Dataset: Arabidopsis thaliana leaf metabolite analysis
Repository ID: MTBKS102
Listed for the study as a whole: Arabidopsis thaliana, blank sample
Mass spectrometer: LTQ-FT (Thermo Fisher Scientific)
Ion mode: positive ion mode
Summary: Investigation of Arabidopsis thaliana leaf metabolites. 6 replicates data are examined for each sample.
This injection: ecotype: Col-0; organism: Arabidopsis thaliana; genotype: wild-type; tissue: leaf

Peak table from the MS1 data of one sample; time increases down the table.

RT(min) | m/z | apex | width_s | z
24.74 | 309.998 | 7.1e4 | 20 | -
24.75 | 376.039 | 7.5e4 | 4 | -
24.80 | 235.181 | 1.6e5 | 9 | -
24.91 | 309.999 | 4.2e4 | 11 | -
24.98 | 235.180 | 1.6e5 | 10 | -
25.03 | 487.192 | 1.2e5 | 9 | 1
25.07 | 235.181 | 1.5e5 | 11 | -
25.20 | 409.183 | 4.8e4 | 7 | -
25.21 | 387.201 | 4.8e4 | 9 | -
25.23 | 1124.681 | 2.9e5 | 928 | -
25.29 | 235.181 | 1.5e5 | 5 | 1
25.35 | 235.180 | 1.6e5 | 21 | 1
25.52 | 309.998 | 5.8e4 | 4 | -
25.64 | 308.001 | 4.7e4 | 8 | -
25.67 | 235.181 | 1.7e5 | 10 | 1
25.83 | 235.181 | 1.6e5 | 10 | 1
25.93 | 235.181 | 1.6e5 | 5 | -
25.99 | 235.181 | 1.5e5 | 7 | -
26.11 | 309.999 | 5.2e4 | 4 | -
26.12 | 235.181 | 1.5e5 | 5 | 1
26.17 | 309.998 | 7.4e4 | 10 | -
26.26 | 953.281 | 4.2e4 | 10 | -
26.28 | 235.181 | 1.7e5 | 17 | -
26.28 | 309.999 | 6.0e4 | 5 | -
26.29 | 953.481 | 5.2e4 | 11 | -
26.37 | 235.181 | 1.7e5 | 6 | -
26.41 | 558.052 | 4.4e4 | 13 | -
26.43 | 877.194 | 7.6e4 | 9 | 1
26.44 | 399.122 | 2.1e5 | 12 | 1
26.44 | 309.998 | 7.3e4 | 4 | -
26.44 | 496.105 | 6.5e4 | 11 | -
26.70 | 308.001 | 7.1e4 | 47 | -
26.72 | 309.998 | 5.8e4 | 5 | -
26.73 | 235.180 | 1.7e5 | 8 | 1
26.79 | 235.181 | 1.7e5 | 3 | -
26.85 | 235.180 | 1.6e5 | 6 | -
26.90 | 309.998 | 6.1e4 | 9 | -
26.90 | 967.288 | 5.4e4 | 13 | -
26.93 | 967.489 | 6.6e4 | 14 | -
26.93 | 967.889 | 4.4e4 | 15 | -
26.93 | 806.241 | 4.0e4 | 6 | 3
26.94 | 967.689 | 7.2e4 | 12 | -
26.99 | 235.181 | 1.6e5 | 10 | 1
27.01 | 309.998 | 6.8e4 | 15 | -
27.01 | 806.408 | 5.6e4 | 5 | -
27.14 | 235.180 | 1.7e5 | 19 | -
27.16 | 595.166 | 3.0e5 | 7 | 1
27.16 | 617.147 | 4.1e4 | 8 | -
27.36 | 340.161 | 6.3e4 | 4 | -
27.37 | 378.036 | 8.1e4 | 4 | -
27.38 | 235.180 | 1.5e5 | 4 | -
27.41 | 340.160 | 1.1e5 | 6 | -
27.41 | 345.116 | 5.2e4 | 8 | -
27.44 | 309.999 | 4.8e4 | 5 | -
27.48 | 595.166 | 4.4e4 | 8 | -
27.54 | 308.001 | 7.1e4 | 16 | -
27.55 | 309.999 | 4.9e4 | 7 | -
27.73 | 309.998 | 6.8e4 | 26 | -
27.75 | 308.001 | 5.8e4 | 4 | -
27.87 | 309.999 | 4.3e4 | 7 | -
27.92 | 235.181 | 1.8e5 | 31 | -
27.96 | 235.181 | 1.3e5 | 5 | -
28.01 | 235.180 | 1.5e5 | 5 | -
28.08 | 309.998 | 6.7e4 | 22 | -
28.12 | 235.181 | 1.8e5 | 12 | -
28.22 | 308.002 | 5.0e4 | 6 | 1
28.25 | 235.181 | 1.7e5 | 8 | -
28.33 | 309.999 | 4.9e4 | 5 | -
28.42 | 235.180 | 1.7e5 | 14 | 1
28.42 | 376.039 | 1.0e5 | 6 | -
28.48 | 309.998 | 6.8e4 | 16 | -
28.60 | 235.181 | 1.6e5 | 5 | -
28.66 | 235.180 | 1.8e5 | 11 | -
28.69 | 308.002 | 4.1e4 | 5 | -
28.72 | 309.998 | 8.3e4 | 13 | -
28.80 | 235.181 | 1.4e5 | 6 | -
28.86 | 235.180 | 1.6e5 | 10 | -
28.88 | 309.998 | 7.4e4 | 8 | -
28.91 | 235.181 | 1.5e5 | 4 | -
29.04 | 235.181 | 1.8e5 | 15 | -
29.04 | 378.035 | 1.1e5 | 134 | 1
29.06 | 308.002 | 5.8e4 | 5 | -
29.09 | 309.998 | 7.2e4 | 5 | -
29.10 | 235.183 | 4.0e4 | 4 | -
29.17 | 309.998 | 6.8e4 | 9 | -
29.35 | 540.244 | 1.1e5 | 10 | 1
29.36 | 579.171 | 7.4e5 | 8 | 1
29.36 | 433.113 | 6.1e4 | 9 | -
29.36 | 1179.317 | 4.4e4 | 7 | -
29.38 | 235.181 | 1.8e5 | 18 | -
29.47 | 235.181 | 1.8e5 | 11 | -
29.56 | 308.001 | 6.8e4 | 33 | -
29.64 | 309.998 | 7.0e4 | 19 | -
29.67 | 235.181 | 1.7e5 | 5 | -
29.76 | 235.181 | 1.6e5 | 16 | -
29.85 | 309.999 | 5.1e4 | 5 | -
30.20 | 235.181 | 1.8e5 | 27 | -
30.41 | 235.181 | 1.7e5 | 4 | 1
30.46 | 399.122 | 4.4e4 | 12 | -
30.53 | 923.909 | 5.8e4 | 15 | -
30.58 | 309.999 | 6.1e4 | 5 | -
30.58 | 1077.726 | 3.9e4 | 11 | 3
30.59 | 235.180 | 1.8e5 | 12 | -
30.59 | 924.052 | 5.5e4 | 22 | -
30.59 | 924.338 | 4.4e4 | 8 | -
30.65 | 924.196 | 7.0e4 | 16 | -
30.68 | 409.076 | 4.7e4 | 9 | -
30.70 | 728.203 | 3.8e5 | 12 | 1
30.70 | 235.181 | 1.9e5 | 16 | 1
30.70 | 1438.372 | 1.8e5 | 7 | 1
30.70 | 679.150 | 1.1e5 | 10 | 1
30.70 | 733.159 | 9.7e4 | 10 | 1
30.70 | 1443.327 | 6.1e4 | 7 | 1
30.70 | 1357.292 | 4.1e4 | 5 | -
30.70 | 1319.450 | 4.0e4 | 11 | -
30.71 | 563.140 | 9.7e4 | 10 | 1
30.74 | 924.482 | 4.8e4 | 14 | -
30.79 | 235.181 | 1.5e5 | 5 | -
30.89 | 235.180 | 1.7e5 | 8 | -
30.98 | 1406.347 | 4.3e4 | 9 | 1
30.98 | 409.076 | 4.0e4 | 8 | -
31.02 | 701.132 | 8.5e4 | 11 | 1
31.03 | 696.177 | 2.5e5 | 13 | 1
31.03 | 1374.319 | 7.3e4 | 9 | 1
31.23 | 235.181 | 1.6e5 | 4 | -
31.33 | 728.203 | 1.9e5 | 11 | 1
31.33 | 235.181 | 1.9e5 | 25 | 1
31.35 | 525.087 | 5.5e4 | 12 | 1
31.36 | 733.158 | 4.4e4 | 12 | -
31.55 | 235.181 | 1.5e5 | 5 | 1
31.56 | 517.203 | 5.7e4 | 8 | -
31.56 | 500.176 | 5.2e4 | 8 | -
31.65 | 235.181 | 1.7e5 | 19 | 1
31.68 | 235.181 | 1.7e5 | 4 | 1
31.77 | 235.181 | 1.9e5 | 16 | -
31.82 | 376.038 | 1.3e5 | 173 | -
31.86 | 563.139 | 6.8e4 | 11 | 1
31.88 | 679.150 | 1.6e5 | 10 | 1
31.88 | 1438.372 | 1.2e5 | 7 | 1
31.89 | 728.203 | 2.9e5 | 11 | 1
31.89 | 733.158 | 9.1e4 | 11 | 1
31.89 | 1443.327 | 4.7e4 | 10 | 1
32.06 | 309.999 | 5.7e4 | 5 | -
32.31 | 235.181 | 1.7e5 | 26 | 1
32.46 | 426.233 | 4.4e4 | 14 | -
32.55 | 235.180 | 1.8e5 | 18 | 1
32.58 | 225.076 | 6.0e4 | 6 | -
32.58 | 530.100 | 5.1e4 | 15 | -
32.59 | 1399.271 | 9.6e4 | 14 | -
32.59 | 1059.193 | 9.0e4 | 16 | -
32.61 | 1063.215 | 4.8e4 | 9 | -
32.61 | 1066.213 | 4.8e4 | 11 | -
32.62 | 1075.165 | 1.6e5 | 11 | -
32.62 | 700.139 | 1.3e5 | 12 | 2
32.64 | 870.179 | 2.6e5 | 10 | 2
32.64 | 698.193 | 2.1e5 | 10 | 1
32.64 | 207.065 | 5.3e4 | 14 | -
32.65 | 341.087 | 6.6e4 | 11 | -
32.65 | 225.076 | 6.0e4 | 5 | -
32.65 | 681.166 | 3.9e4 | 8 | -
32.67 | 703.148 | 1.9e5 | 13 | 1
32.67 | 1065.210 | 8.1e4 | 13 | -
32.67 | 1415.245 | 7.1e4 | 10 | 1
32.67 | 1060.196 | 5.3e4 | 15 | -
32.67 | 735.085 | 4.3e4 | 13 | -
32.68 | 1076.168 | 8.8e4 | 10 | -
32.68 | 225.076 | 8.1e4 | 9 | -
32.70 | 1400.276 | 5.6e4 | 14 | -
32.73 | 225.076 | 4.4e4 | 6 | -
32.79 | 309.998 | 7.6e4 | 50 | -
32.89 | 698.192 | 1.1e5 | 9 | 1
32.89 | 719.113 | 7.5e4 | 11 | 1
32.91 | 363.069 | 6.6e4 | 13 | -
32.92 | 358.113 | 2.5e5 | 6 | 1
32.92 | 609.280 | 1.7e5 | 1090 | -
32.94 | 235.181 | 1.7e5 | 16 | -
33.03 | 235.180 | 1.9e5 | 9 | -
33.05 | 378.035 | 1.1e5 | 89 | -
33.23 | 309.998 | 6.3e4 | 6 | -
33.29 | 235.181 | 1.9e5 | 20 | 1
33.29 | 308.001 | 5.6e4 | 5 | -
33.36 | 235.181 | 1.7e5 | 4 | 1
33.41 | 235.181 | 1.7e5 | 5 | -
33.43 | 308.002 | 5.8e4 | 4 | 1
33.52 | 235.180 | 1.8e5 | 12 | -
33.55 | 309.998 | 7.6e4 | 35 | -
33.64 | 235.180 | 1.8e5 | 14 | 1
33.68 | 235.181 | 1.7e5 | 6 | -
33.73 | 308.001 | 6.6e4 | 4 | -
33.82 | 309.999 | 5.6e4 | 5 | -
33.82 | 508.153 | 5.3e4 | 6 | -
33.94 | 235.181 | 1.9e5 | 10 | -
33.94 | 308.001 | 8.0e4 | 34 | -
34.02 | 235.181 | 1.9e5 | 8 | -
34.12 | 378.036 | 1.0e5 | 3 | -
34.18 | 235.181 | 2.0e5 | 27 | 1
34.26 | 575.176 | 7.3e4 | 6 | -
34.27 | 457.207 | 5.4e4 | 6 | -
34.44 | 882.390 | 8.6e4 | 7 | 1
34.45 | 742.219 | 1.1e5 | 9 | 1
